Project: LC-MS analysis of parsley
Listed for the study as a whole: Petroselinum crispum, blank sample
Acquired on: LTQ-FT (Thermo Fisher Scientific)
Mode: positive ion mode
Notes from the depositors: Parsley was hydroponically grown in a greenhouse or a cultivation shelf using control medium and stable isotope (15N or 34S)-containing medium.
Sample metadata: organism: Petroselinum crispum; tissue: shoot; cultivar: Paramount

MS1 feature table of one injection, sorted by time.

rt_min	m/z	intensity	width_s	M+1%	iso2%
51.81	845.0766	3.7e4	26	-	-
51.81	619.2798	3.3e4	30	-	-
51.81	610.5673	3.1e4	96	-	-
51.86	997.3183	5.6e4	16	-	-
51.86	1122.3590	3.2e4	34	-	-
51.86	748.6393	3.2e4	45	-	-
51.92	563.2345	6.4e4	16	-	-
51.92	407.0817	6.2e4	16	-	-
51.92	518.8372	3.0e4	207	-	-
52.00	466.2641	2.2e5	26	-	-
52.00	449.2379	2.1e5	18	-	-
52.00	1127.6407	3.7e4	34	-	-
52.08	287.1852	6.5e4	22	-	-
52.08	634.3042	4.2e4	18	-	-
52.08	199.0292	2.6e4	79	-	-
52.15	429.1384	1.1e5	23	-	-
52.15	446.1646	6.7e4	17	-	-
52.15	569.2418	2.4e4	34	-	-
52.23	483.1344	1.4e5	18	-	-
52.23	656.3106	1.2e5	14	-	-
52.29	529.2576	1.9e5	19	-	-
52.29	627.2860	7.2e4	18	-	-
52.29	851.2598	3.7e4	33	-	-
52.38	921.2943	6.1e4	38	-	-
52.38	561.1981	3.2e4	43	-	-
52.47	781.2176	2.1e5	25	43	-
52.47	533.2955	5.4e4	16	-	-
52.64	563.8348	2.8e4	98	-	-
52.72	637.1753	1.3e5	27	-	-
52.72	783.2337	1.2e5	17	36	-
52.72	459.1861	5.8e4	17	-	-
52.72	993.3643	3.7e4	22	-	-
52.72	923.3141	3.4e4	47	-	-
52.78	720.1888	7.8e4	22	-	-
52.78	658.2911	7.3e4	22	-	-
52.78	486.2258	3.8e4	22	-	-
52.78	605.1145	2.9e4	43	-	-
52.78	425.2962	2.5e4	27	-	-
52.84	1100.1027	1.8e5	22	-	-
52.84	466.2632	1.1e5	17	-	-
